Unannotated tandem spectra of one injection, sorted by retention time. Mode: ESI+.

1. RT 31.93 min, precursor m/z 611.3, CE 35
strong (>30%): 450.3 399.3 449.2 398.3 579.4 397.3
medium (5-30%): 448.2 195.1 438.2 367.2 196.1 370.3 437.2 369.2 366.3 436.1 578.6 236.2

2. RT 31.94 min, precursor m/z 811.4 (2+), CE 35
strong (>30%): 736.8 680.6
medium (5-30%): 737.4 788.4 723.1 1165.5 679.8 666.2 1222.6 793.7 1066.5 1164.5 1166.6 667.1 1065.5
weak (<5%): 995.5 1223.8 738.0

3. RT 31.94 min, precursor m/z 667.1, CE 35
strong (>30%): 345.1
medium (5-30%): 323.1 330.2
weak (<5%): 269.1 230.1 305.1

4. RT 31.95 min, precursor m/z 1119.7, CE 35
strong (>30%): 1061.8 725.6 1033.5 1038.8
medium (5-30%): 638.3 931.1 939.6 979.6

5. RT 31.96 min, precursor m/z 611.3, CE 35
strong (>30%): 450.2 449.2 398.2 399.2 579.2 397.2
medium (5-30%): 448.2 195.1 437.2 438.2 196.2 436.3 367.2 366.3 365.2 369.1 578.2 236.2

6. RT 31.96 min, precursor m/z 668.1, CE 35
strong (>30%): 346.1 345.1
medium (5-30%): 323.1 331.2 324.1 330.1 269.1
weak (<5%): 270.0 231.2 554.2 241.0 230.0 305.1

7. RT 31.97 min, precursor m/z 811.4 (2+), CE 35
strong (>30%): 736.8 680.3
medium (5-30%): 737.4 788.5 1165.5 722.8 666.3 793.6 1164.5 1066.5 1166.5 1222.6
weak (<5%): 1221.8 723.7 667.0 727.7 1065.5 995.5

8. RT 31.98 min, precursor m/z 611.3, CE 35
strong (>30%): 450.3 399.3 449.2 398.2 579.1 397.2
medium (5-30%): 448.2 367.2 438.3 195.1 437.2 196.1 370.2 366.2 369.2 365.2 436.2 594.3

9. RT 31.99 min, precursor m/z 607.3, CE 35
strong (>30%): 395.2
medium (5-30%): 363.3 396.2
weak (<5%): 575.2

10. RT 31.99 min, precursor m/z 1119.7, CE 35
strong (>30%): 1073.2 632.6 680.4

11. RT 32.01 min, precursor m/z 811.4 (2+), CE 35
strong (>30%): 736.9 680.2
medium (5-30%): 788.3 1165.5 666.4 722.8 680.9 793.6 1164.7 789.0 1066.5 1222.6 723.5 1166.6
weak (<5%): 728.2 738.0 995.5 994.4

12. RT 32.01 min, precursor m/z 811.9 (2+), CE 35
strong (>30%): 737.4 680.9 736.7
medium (5-30%): 788.9 680.2 723.5 1166.5 666.8 1165.6 1223.6 722.8 794.5 793.8 1066.5 728.1 728.8 1164.5
weak (<5%): 1222.6

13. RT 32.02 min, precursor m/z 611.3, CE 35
strong (>30%): 450.2 449.3 399.3 398.2 579.3 397.2
medium (5-30%): 448.2 196.1 438.1 195.1 367.2 366.3 578.3 437.1 365.1 369.1 236.2 370.2

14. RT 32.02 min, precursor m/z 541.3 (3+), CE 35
strong (>30%): 736.5
medium (5-30%): 491.4 509.6 497.8 525.8 680.0
weak (<5%): 737.4 626.4

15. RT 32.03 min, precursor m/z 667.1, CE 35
strong (>30%): 345.1
medium (5-30%): 330.0 323.1
weak (<5%): 269.1 259.0 230.0 305.0

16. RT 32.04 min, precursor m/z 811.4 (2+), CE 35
strong (>30%): 736.7 680.1
medium (5-30%): 737.4 788.3 1165.5 680.9 666.5 793.7 722.7 1164.5 1066.4 728.0 789.0 1222.6 1166.5 723.5 665.8
weak (<5%): 1221.7

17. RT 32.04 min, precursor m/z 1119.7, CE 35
strong (>30%): 1101.2 778.1 542.2

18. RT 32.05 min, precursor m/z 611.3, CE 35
strong (>30%): 450.2 399.3 398.2 449.2 397.2 579.3
medium (5-30%): 448.2 195.1 438.2 437.2 436.2 367.3 369.2 366.3 196.2 370.2 236.1 365.4

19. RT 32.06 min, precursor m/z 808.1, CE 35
strong (>30%): 759.9 742.0
medium (5-30%): 767.6 676.7 788.2 685.3 718.0 696.3 686.0 767.0 761.1 602.4 732.9
weak (<5%): 790.4 791.2 697.4 603.0 565.0

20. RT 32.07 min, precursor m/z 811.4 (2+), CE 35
strong (>30%): 736.7 680.4
medium (5-30%): 737.5 1165.5 788.3 722.9 679.8 666.1 728.1 793.6 1164.5 789.0 1066.4 1166.5 1222.5 995.5 666.8 1223.5

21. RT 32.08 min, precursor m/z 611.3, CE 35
strong (>30%): 450.2 399.3 449.2 398.2 579.4 397.2
medium (5-30%): 448.1 195.1 437.0 438.2 367.2 196.2 578.1 366.2 369.2 368.2 370.3 365.2

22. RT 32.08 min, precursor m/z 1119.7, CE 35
strong (>30%): 957.9 535.5 860.9 957.0 567.3
medium (5-30%): 682.5

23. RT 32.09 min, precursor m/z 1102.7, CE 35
strong (>30%): 666.3 665.2 1084.6 648.3
medium (5-30%): 647.3 485.3 486.3 1044.5 607.3 971.4 608.3 339.3 1074.6 1043.9 505.2 893.4 598.8
weak (<5%): 989.5

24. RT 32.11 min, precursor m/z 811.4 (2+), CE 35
strong (>30%): 736.7 680.4 737.4
medium (5-30%): 788.5 666.3 1165.5 722.9 793.5 679.8 1222.5 1164.5 1166.5 1066.5
weak (<5%): 995.4 728.5 738.0 1221.6 1065.5

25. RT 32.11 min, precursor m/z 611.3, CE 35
strong (>30%): 399.3 449.3 450.2 398.2 579.2 397.2
medium (5-30%): 448.2 195.1 367.2 437.2 196.2 366.2 438.3 578.2 369.3 368.3 236.2 370.3

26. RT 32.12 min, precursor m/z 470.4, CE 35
strong (>30%): 452.3 407.1 429.1 200.4 411.4
medium (5-30%): 446.9 424.0 382.1 460.9 209.0 379.7 443.1 294.9 336.2 337.4 396.3 342.4 246.1

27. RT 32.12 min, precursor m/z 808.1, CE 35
strong (>30%): 759.9 741.9
medium (5-30%): 733.1 685.4 767.6 629.0 696.7 790.3 602.7 676.5 791.4 718.3 780.4 761.0 564.8 686.4 734.0
weak (<5%): 697.6

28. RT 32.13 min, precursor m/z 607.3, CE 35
strong (>30%): 395.2
medium (5-30%): 363.2 396.3
weak (<5%): 575.2

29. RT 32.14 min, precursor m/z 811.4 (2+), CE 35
strong (>30%): 737.0 680.2
medium (5-30%): 1165.5 788.4 680.9 722.8 793.6 666.2 1222.5 1164.5 1066.6
weak (<5%): 728.1 666.9 1166.6 1065.5 723.4 995.5 994.6

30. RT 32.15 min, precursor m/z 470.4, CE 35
strong (>30%): 453.4 446.9 452.1 380.8 429.2 297.5 443.2 362.4
medium (5-30%): 408.1 277.3 437.1 234.4 233.0 241.2 308.3 405.7 441.7 191.4

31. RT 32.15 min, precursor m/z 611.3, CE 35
strong (>30%): 450.2 449.3 399.3 398.3 397.3 579.3
medium (5-30%): 448.3 195.1 438.3 367.2 366.2 436.2 437.2 369.2 196.1 578.4 370.3 236.3

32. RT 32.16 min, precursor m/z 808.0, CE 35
strong (>30%): 759.9 741.9 685.4
medium (5-30%): 767.4 733.1 629.1 696.5 780.3 602.7 619.9 676.6 790.5 743.0 680.3 706.5 713.2 788.1 629.8

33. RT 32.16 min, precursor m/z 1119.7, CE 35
strong (>30%): 620.3 811.2 541.3 978.6 796.7
medium (5-30%): 708.3

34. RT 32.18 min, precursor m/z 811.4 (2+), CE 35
strong (>30%): 736.8 680.5 737.5
medium (5-30%): 679.9 1165.5 722.9 788.3 666.2 793.6 1164.5 789.1 1066.5 1222.6 667.0 1166.5 1221.7 995.5
weak (<5%): 1065.4

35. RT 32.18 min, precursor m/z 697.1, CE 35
strong (>30%): 345.1
medium (5-30%): 330.0 353.0 260.2
weak (<5%): 335.1 299.0

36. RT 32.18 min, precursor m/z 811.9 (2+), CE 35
strong (>30%): 737.4 680.9 736.6
medium (5-30%): 680.1 789.0 1166.5 666.7 1165.5 723.6 1223.6 794.3 722.8 728.6 1066.5 1222.5 1164.5
weak (<5%): 1065.5 665.9

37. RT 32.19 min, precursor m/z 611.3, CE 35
strong (>30%): 450.3 399.3 449.2 398.2 579.4 397.2
medium (5-30%): 448.2 437.2 438.3 195.1 367.2 196.1 236.2 366.2 369.2 436.2 370.2 237.2

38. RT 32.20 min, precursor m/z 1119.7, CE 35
strong (>30%): 1069.5 786.5 573.5
medium (5-30%): 1073.1 665.6 1101.7

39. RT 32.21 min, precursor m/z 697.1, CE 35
strong (>30%): 345.1
medium (5-30%): 330.1 353.0 260.1
weak (<5%): 335.0 299.2

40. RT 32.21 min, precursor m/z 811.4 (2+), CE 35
strong (>30%): 736.8 680.2
medium (5-30%): 737.5 1165.5 680.9 788.3 666.1 722.8 1164.7 788.9 1222.6 1066.5 1065.5 794.0 793.4 728.6
weak (<5%): 1166.5 995.5

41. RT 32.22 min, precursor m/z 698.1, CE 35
strong (>30%): 345.1 346.0
medium (5-30%): 330.1 331.1 354.0 353.0 260.1 261.2
weak (<5%): 335.1 299.1

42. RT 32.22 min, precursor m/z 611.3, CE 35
strong (>30%): 450.2 399.2 398.2 449.2 397.2 579.4
medium (5-30%): 448.2 578.7 369.2 438.2 195.1 437.3 366.1 367.1 370.3 436.1 593.3 196.2

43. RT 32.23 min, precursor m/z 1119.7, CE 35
strong (>30%): 1029.3 1104.4 666.5 1101.9 993.4
medium (5-30%): 1005.2 834.6

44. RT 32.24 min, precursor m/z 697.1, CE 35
strong (>30%): 345.1
medium (5-30%): 353.0 330.2 260.1
weak (<5%): 335.0

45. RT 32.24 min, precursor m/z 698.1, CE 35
strong (>30%): 346.1 345.0
medium (5-30%): 353.0 330.1 331.2 354.0 260.1 261.2
weak (<5%): 335.0 299.0

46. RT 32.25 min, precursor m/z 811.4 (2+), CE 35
strong (>30%): 736.7 680.5 737.4
medium (5-30%): 722.9 788.5 679.9 1165.5 666.5 793.6 1164.5 1222.5 1066.5 728.1 1166.5
weak (<5%): 995.5 1221.5 1065.5 994.3

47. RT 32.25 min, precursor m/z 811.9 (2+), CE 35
strong (>30%): 737.3 681.0 736.7 680.3
medium (5-30%): 788.8 1166.5 738.0 794.0 723.6 666.6 1165.5 722.8 1223.6 1067.5 1164.5 728.5 1066.5 1222.7

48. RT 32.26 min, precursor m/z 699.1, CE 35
strong (>30%): 347.1 346.1 345.1
medium (5-30%): 353.0 355.0 330.1 331.1 332.1 354.1 260.1 261.1 262.2
weak (<5%): 271.2 299.2 272.2 336.0 232.2

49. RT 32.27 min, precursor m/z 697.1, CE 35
strong (>30%): 345.1
medium (5-30%): 353.1 330.1 260.2
weak (<5%): 335.0

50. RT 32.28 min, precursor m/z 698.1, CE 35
strong (>30%): 346.1 345.1
medium (5-30%): 354.0 353.1 331.1 330.1 260.1 261.2
weak (<5%): 336.1 299.0

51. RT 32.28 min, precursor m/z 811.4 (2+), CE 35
strong (>30%): 736.7 680.5
medium (5-30%): 737.5 788.5 1165.5 666.2 722.8 679.7 793.6 1222.6 1164.6 1066.5 1221.5 728.3
weak (<5%): 1166.6 667.0 723.5 794.4

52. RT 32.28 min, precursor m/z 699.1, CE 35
strong (>30%): 346.1 345.0 347.2
medium (5-30%): 353.1 331.2 354.0 330.1 355.1 332.2 260.1 261.1 262.2
weak (<5%): 334.9 336.0 291.0 301.2 273.2 299.1

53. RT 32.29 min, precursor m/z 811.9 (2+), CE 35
strong (>30%): 737.3 680.9 736.7 680.2
medium (5-30%): 788.8 737.9 666.8 1166.5 794.0 723.6 1165.5 1223.5 722.6 728.6 1222.6 1067.5 1065.5 1066.4

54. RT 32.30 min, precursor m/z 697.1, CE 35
strong (>30%): 345.1
medium (5-30%): 353.0 330.1 260.1
weak (<5%): 335.1

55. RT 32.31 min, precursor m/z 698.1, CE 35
strong (>30%): 346.1 345.1
medium (5-30%): 331.1 353.1 354.1 330.1 260.1 261.1
weak (<5%): 299.1 336.1 329.5 335.1 300.1

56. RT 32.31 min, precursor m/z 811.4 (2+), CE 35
strong (>30%): 736.9 680.2
medium (5-30%): 1165.5 722.9 788.3 681.0 666.2 793.6 1164.5 789.0 1222.6
weak (<5%): 1166.5 1066.6 738.0 667.1 1065.5 728.4 727.7

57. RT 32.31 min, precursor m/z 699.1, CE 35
strong (>30%): 347.1 345.0 346.1
medium (5-30%): 331.1 355.0 353.0 332.1 260.2 354.0 330.1 261.2 262.2
weak (<5%): 335.1 336.0 274.1 271.2 337.2

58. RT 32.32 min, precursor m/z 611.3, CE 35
strong (>30%): 450.2 399.2 398.2 449.2 579.3 397.2
medium (5-30%): 448.3 195.2 367.4 196.1 438.3 366.3 236.2 437.2 369.2 593.3 578.4 436.3

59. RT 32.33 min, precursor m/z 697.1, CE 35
strong (>30%): 345.1
medium (5-30%): 330.1 353.1 260.1
weak (<5%): 335.0 299.1

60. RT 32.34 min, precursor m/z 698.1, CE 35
strong (>30%): 346.1 345.1
medium (5-30%): 353.0 330.1 331.0 354.0 260.0 261.1
weak (<5%): 299.0 300.0 335.1 271.1

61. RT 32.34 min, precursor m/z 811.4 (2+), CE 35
strong (>30%): 736.8 680.2
medium (5-30%): 737.5 788.5 1165.5 680.9 722.9 666.2 1222.5 1164.4 793.7 1066.5 1065.5 728.0 667.0
weak (<5%): 1166.6 1223.6 1067.5

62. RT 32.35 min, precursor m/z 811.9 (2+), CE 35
strong (>30%): 737.5 680.9 736.8 789.0
medium (5-30%): 666.7 680.2 1166.6 723.3 1165.5 793.6 1164.5 794.7 1223.6 1066.5 728.2
weak (<5%): 1067.6 729.1 681.8

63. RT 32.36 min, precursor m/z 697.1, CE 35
strong (>30%): 345.1
medium (5-30%): 353.0 330.1 260.1
weak (<5%): 335.0 299.2

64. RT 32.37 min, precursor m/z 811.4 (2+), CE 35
strong (>30%): 736.9 680.2
medium (5-30%): 1165.6 680.9 788.3 666.3 722.7 793.5 1066.5 789.0 1164.5 1222.5 1166.6
weak (<5%): 723.5 1065.6 667.1 737.9 995.5

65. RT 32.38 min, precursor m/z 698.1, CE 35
strong (>30%): 345.1 346.1
medium (5-30%): 330.0 353.1 331.1 354.2 260.1 261.1

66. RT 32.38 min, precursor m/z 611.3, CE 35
strong (>30%): 450.2 449.2 399.2 398.2 397.2 579.3
medium (5-30%): 448.2 195.2 366.1 367.1 437.2 438.2 578.5 196.3 236.2 436.1 370.2 369.2

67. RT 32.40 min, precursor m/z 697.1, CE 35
strong (>30%): 345.0
medium (5-30%): 353.1 330.1 260.1
weak (<5%): 335.0 299.1

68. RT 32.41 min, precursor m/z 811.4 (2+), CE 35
strong (>30%): 736.8 680.2
medium (5-30%): 737.4 1165.5 788.3 666.2 681.0 722.7 1222.5 793.7 1164.6 789.1 1066.5 723.5 727.9 1166.5 1221.6
weak (<5%): 1065.5

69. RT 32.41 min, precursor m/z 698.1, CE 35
strong (>30%): 346.1 345.0
medium (5-30%): 353.0 330.1 331.1 354.0 260.1 261.1
weak (<5%): 299.1 334.9 270.9

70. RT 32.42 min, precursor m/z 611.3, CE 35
strong (>30%): 450.2 399.2 449.2 398.2 397.1 579.4 448.3
medium (5-30%): 438.1 195.1 367.2 437.2 366.2 369.1 578.4 196.2 436.3 237.2 593.2

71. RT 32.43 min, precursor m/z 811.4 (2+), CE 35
strong (>30%): 736.8 680.6
medium (5-30%): 737.6 680.0 788.5 1165.5 723.0 666.4 1222.5 794.0 1164.5 728.2 1066.4 1166.6 1065.5
weak (<5%): 1221.6 802.2 793.2

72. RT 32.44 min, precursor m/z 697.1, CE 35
strong (>30%): 345.1
medium (5-30%): 330.1 353.0 260.1
weak (<5%): 335.0

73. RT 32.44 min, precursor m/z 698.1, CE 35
strong (>30%): 346.1 345.1
medium (5-30%): 330.0 354.1 353.0 331.2 260.1 261.2
weak (<5%): 329.1 271.1 680.6

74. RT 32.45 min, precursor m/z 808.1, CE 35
strong (>30%): 759.9
medium (5-30%): 741.8 685.3 767.3 742.6 733.0 628.7 696.5 676.6 603.1 602.4 780.3 719.4 790.5
weak (<5%): 791.5 671.4 788.1 494.9

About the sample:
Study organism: Spinacia oleracea
Mass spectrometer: LTQ-FT (Thermo Fisher Scientific)
Run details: cultivar: Nihon; tissue: leaf; organism: Spinacia oleracea
Study: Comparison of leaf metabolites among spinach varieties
